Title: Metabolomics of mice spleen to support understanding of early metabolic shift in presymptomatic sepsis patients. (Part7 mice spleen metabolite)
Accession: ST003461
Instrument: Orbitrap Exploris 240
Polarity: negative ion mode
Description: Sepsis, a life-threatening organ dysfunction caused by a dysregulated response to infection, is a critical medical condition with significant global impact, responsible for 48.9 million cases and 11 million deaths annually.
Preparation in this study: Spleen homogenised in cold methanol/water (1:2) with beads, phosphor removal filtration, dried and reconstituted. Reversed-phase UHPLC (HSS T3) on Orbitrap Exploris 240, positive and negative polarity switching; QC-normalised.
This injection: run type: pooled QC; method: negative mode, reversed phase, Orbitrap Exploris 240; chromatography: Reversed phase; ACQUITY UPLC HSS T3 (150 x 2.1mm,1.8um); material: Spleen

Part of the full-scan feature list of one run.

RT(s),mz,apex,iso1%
246,225.897,2.2e6,-
246,227.894,7.6e5,-
246,197.902,5.5e5,-
247,235.926,2.5e6,4
247,135.902,1.8e6,1
249,145.931,2.7e6,2
249,275.010,2.3e6,-
251,265.989,7.8e5,9
251,360.099,7.5e6,16
251,406.104,3.3e6,17
251,491.194,2.5e6,24
251,316.109,1.4e6,13
251,231.020,1.3e6,-
251,445.188,1.3e6,23
251,576.283,6.4e5,30
251,350.070,4.9e5,16
252,276.018,1.8e6,10
252,358.104,5.0e5,15
253,146.939,1.1e6,-
255,68.996,8.9e5,-
255,217.119,1.2e6,11
257,135.031,5.3e6,7
258,286.189,8.8e5,11
259,225.897,1.5e6,3
259,135.902,1.3e6,1
260,178.978,8.2e5,-
260,206.973,9.2e5,5
261,215.869,7.2e5,2
261,125.873,5.6e5,3
264,226.083,9.5e5,-
264,272.089,6.8e5,9
264,244.130,5.4e5,10
264,217.119,2.1e7,10
264,262.087,3.4e6,9
264,231.932,2.3e6,-
264,187.942,1.8e6,-
264,435.246,1.1e6,-
264,187.109,9.7e5,8
265,180.067,1.5e6,10
265,267.099,1.5e6,14
265,324.989,5.3e5,-
266,336.168,8.5e5,16
266,582.280,5.7e5,33
266,286.189,2.5e6,12
266,381.189,6.4e5,16
267,205.065,1.6e6,7
267,708.380,1.0e6,74
268,219.081,1.5e6,8
268,308.162,1.1e6,16
268,267.146,9.2e5,13
270,464.263,5.5e5,24
271,611.145,1.7e6,27
271,277.086,1.5e6,11
272,247.963,6.9e5,-
272,237.934,6.7e5,-
273,135.902,5.6e5,-
274,151.026,9.9e6,6
274,245.114,2.2e6,9
274,265.019,7.3e5,9
274,225.897,6.6e5,5
276,258.146,2.2e6,13
276,295.094,1.7e6,15
276,759.439,1.6e6,37
276,308.125,5.5e5,-
276,231.135,5.3e6,11
276,475.205,4.6e6,21
276,281.114,9.8e5,12
276,525.184,7.2e5,-
277,243.062,1.8e7,10
277,357.055,1.2e7,12
277,279.039,9.4e6,10
277,112.986,6.6e6,2
277,289.068,2.8e6,13
277,306.058,2.1e6,11
277,387.985,1.2e6,13
277,463.151,7.9e5,19
277,202.079,6.1e5,16
277,200.056,5.9e5,9
277,219.081,1.3e6,10
277,377.956,6.9e5,11
277,367.927,6.7e5,12
277,336.060,6.6e5,-
279,330.061,1.1e6,-
279,245.114,1.3e7,11
279,336.168,1.8e6,15
281,258.146,3.3e6,12
281,622.380,1.2e6,31
281,765.894,9.2e5,75
283,320.065,5.7e6,10
283,258.182,1.2e6,12
283,793.433,1.0e6,82
285,566.306,2.9e6,27
285,146.939,1.1e6,-
285,249.091,7.2e5,-
285,231.135,1.1e7,11
285,292.167,3.4e6,16
285,376.057,1.4e6,15
285,366.029,1.2e6,13
285,356.000,8.9e5,21
285,187.109,8.9e5,-
285,516.189,5.5e5,29
288,321.049,1.6e6,11
289,396.189,8.3e5,18
289,337.044,8.2e5,10
291,225.897,8.6e5,4
291,135.902,7.0e5,3
291,309.109,8.3e5,14
293,461.227,2.9e6,22
293,304.152,2.1e6,14
295,259.130,3.6e6,12
296,341.060,1.6e6,11
296,227.067,8.7e5,12
296,371.990,6.6e5,13
296,263.044,6.5e5,-
297,580.322,2.3e6,30
297,626.327,1.9e6,30
297,616.298,1.8e6,31
297,251.104,1.0e6,12
297,643.318,5.4e5,33
297,694.315,5.3e5,-
297,469.206,8.1e5,23
298,135.902,6.2e5,-
299,850.946,8.8e5,88
300,237.088,4.2e6,12
300,382.011,5.7e5,17
301,201.124,5.5e6,10
301,320.092,1.4e6,11
301,346.047,1.1e6,14
301,336.018,6.4e5,-
301,261.109,5.5e5,-
301,286.189,7.1e6,12
303,259.130,6.3e6,12
303,267.073,2.2e7,11
303,381.066,5.6e6,15
303,320.173,2.6e6,16
303,325.108,1.6e6,11
303,535.155,1.6e6,28
303,330.069,1.3e6,13
303,303.050,1.0e6,13
305,272.162,5.1e5,13
306,625.161,6.1e5,28
307,267.099,6.6e5,12
307,396.077,5.2e5,-
307,282.084,2.4e6,10
307,187.109,1.8e6,10
308,201.124,8.3e6,9
308,330.167,1.3e6,16
308,492.145,7.5e5,-
308,502.174,5.8e5,-
309,346.047,1.6e6,11
309,336.018,1.1e6,13
309,325.990,6.9e5,-
309,278.115,2.3e6,13
311,251.079,9.6e6,12
311,274.141,1.7e6,13
311,310.118,1.4e6,12
311,471.294,1.3e6,24
311,388.134,7.4e5,12
311,396.001,6.8e5,-
313,360.071,1.3e6,11
313,225.897,6.1e5,3
315,187.109,8.0e6,9
315,332.031,1.2e6,12
315,146.939,1.0e6,-
315,322.003,9.1e5,12
315,464.113,7.5e5,-
315,311.974,7.3e5,-
315,266.089,8.8e6,11
315,380.082,6.1e5,12
315,533.187,5.8e5,-
316,281.114,8.7e5,12
316,667.281,8.1e5,29
318,251.104,1.7e6,13
319,215.140,1.7e7,11
319,360.062,2.1e6,-
319,530.205,1.5e6,26
319,350.034,1.4e6,12
319,520.176,1.4e6,28
319,431.288,1.2e6,23
319,340.005,8.0e5,-
321,283.068,1.6e6,10
321,328.152,1.4e6,13
321,344.076,1.1e7,12
321,360.072,2.4e6,13
321,414.272,8.5e5,18
321,309.109,7.3e5,16
321,373.173,6.1e5,-
321,637.215,6.0e5,31
322,292.130,5.0e6,15
322,289.104,5.7e5,14
323,475.243,2.3e6,25
323,511.219,7.1e5,25
323,589.236,6.8e5,28
323,521.248,6.2e5,26
323,536.787,1.6e6,59
323,380.082,5.9e5,13
324,292.167,8.2e5,16
325,225.897,7.5e5,3
325,135.902,6.4e5,-
326,265.119,2.1e6,13
